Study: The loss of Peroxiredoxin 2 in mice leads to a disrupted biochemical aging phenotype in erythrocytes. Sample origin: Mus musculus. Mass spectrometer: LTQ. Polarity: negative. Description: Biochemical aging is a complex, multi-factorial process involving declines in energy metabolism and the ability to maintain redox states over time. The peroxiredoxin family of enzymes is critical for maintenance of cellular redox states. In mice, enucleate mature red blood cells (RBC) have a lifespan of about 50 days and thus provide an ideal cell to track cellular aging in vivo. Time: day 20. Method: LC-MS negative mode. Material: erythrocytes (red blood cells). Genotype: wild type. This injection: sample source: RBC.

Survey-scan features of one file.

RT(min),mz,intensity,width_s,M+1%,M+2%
5.03,405.4,1.5e3,3,-,-
5.03,524.1,9.4e2,4,-,-
5.03,350.6,1.6e3,8,-,-
5.03,480.1,1.6e3,4,-,-
5.03,396.6,1.6e3,4,-,-
5.03,522.6,1.5e3,3,-,-
5.03,512.4,1.1e3,3,-,-
5.04,430.3,9.0e2,3,-,-
5.05,288.2,1.5e3,7,-,-
5.05,669.9,1.5e3,4,-,-
5.05,834.8,1.2e3,4,-,-
5.05,758.3,1.1e3,3,-,-
5.05,461.8,1.0e3,4,-,-
5.05,650.3,9.7e2,5,-,-
5.05,465.3,9.6e2,4,-,-
5.05,438.5,9.0e2,5,-,-
5.06,248.2,2.3e3,4,-,-
5.06,400.8,2.1e3,4,-,-
5.06,490.6,2.1e3,3,-,-
5.06,507.3,1.9e3,2,-,-
5.06,575.7,1.5e3,4,-,-
5.06,479.2,1.3e3,4,-,-
5.06,823.6,9.4e2,6,-,-
5.06,298.3,7.9e3,2,-,-
5.06,384.4,1.7e3,2,-,-
5.06,304.1,1.7e3,2,-,-
5.06,420.4,1.6e3,3,-,-
5.06,428.6,1.6e3,5,-,-
5.06,497.5,1.1e3,6,-,-
5.07,267.3,9.7e3,2,-,-
5.07,270.6,7.7e3,2,-,-
5.07,221.2,5.8e3,2,-,-
5.07,449.2,4.5e3,2,18,-
5.07,510.3,3.3e3,2,-,-
5.07,358.6,1.9e3,3,-,-
5.07,379.8,1.9e3,4,-,-
5.07,436.4,1.6e3,4,-,-
5.07,350.3,1.4e3,4,-,-
5.07,429.2,1.4e3,5,-,-
5.07,496.0,1.2e3,3,-,-
5.07,468.3,1.1e3,3,-,-
5.07,580.2,1.1e3,4,47,-
5.07,748.2,1.0e3,5,-,-
5.07,790.2,1.0e3,3,-,-
5.07,861.8,1.0e3,6,-,-
5.08,239.0,6.6e3,2,-,-
5.08,648.0,4.4e3,2,27,-
5.08,268.5,3.9e3,3,-,-
5.08,373.2,2.3e3,4,-,-
5.08,847.7,2.2e3,1,-,-
5.08,455.0,2.1e3,3,-,-
5.08,400.2,1.8e3,3,-,-
5.08,684.2,1.7e3,6,-,-
5.08,634.1,1.7e3,3,-,-
5.08,335.3,1.7e3,5,-,-
5.08,635.3,1.3e3,3,-,-
5.08,405.0,1.3e3,3,-,-
5.08,873.3,1.1e3,4,-,-
5.08,517.2,9.7e2,4,-,-
5.08,357.9,9.2e2,4,-,-
5.09,418.4,3.2e3,5,-,-
5.09,454.1,2.0e3,2,-,-
5.09,423.2,2.0e3,5,-,-
5.09,844.2,1.9e3,4,-,-
5.09,470.6,1.6e3,4,-,-
5.09,362.3,1.5e3,4,-,-
5.09,585.7,1.4e3,3,51,-
5.09,444.1,1.3e3,5,-,-
5.09,498.5,9.9e2,9,-,-
5.09,265.3,5.9e3,2,-,-
5.09,398.8,2.7e3,15,-,-
5.09,698.0,1.9e3,4,-,-
5.09,544.5,1.8e3,2,-,-
5.09,685.2,1.3e3,3,-,-
5.09,486.8,9.9e2,3,-,-
5.09,506.3,9.7e2,3,-,-
5.10,206.3,1.2e4,2,-,-
5.10,286.7,4.5e3,5,-,-
5.10,230.1,4.3e3,11,-,-
5.10,478.3,1.8e3,5,-,-
5.10,484.8,1.8e3,2,-,-
5.10,218.3,1.7e3,4,-,-
5.10,511.1,1.6e3,5,-,-
5.10,567.2,1.2e3,6,-,-
5.10,459.9,1.2e3,4,-,-
5.10,525.2,1.2e3,4,-,-
5.10,479.7,1.1e3,7,-,-
5.10,810.3,9.7e2,4,-,-
5.11,344.2,5.6e3,3,-,-
5.11,348.6,4.9e3,3,-,-
5.11,372.8,4.2e3,6,33,-
5.11,424.3,2.4e3,3,-,-
5.11,385.3,2.1e3,3,-,-
5.11,499.7,1.5e3,5,-,-
5.11,494.0,1.5e3,3,-,-
5.11,871.3,1.4e3,5,-,-
5.11,289.3,1.3e3,9,-,-
5.11,421.6,1.3e3,4,-,-
5.11,582.9,1.0e3,1,-,-
5.12,335.1,1.0e4,2,-,-
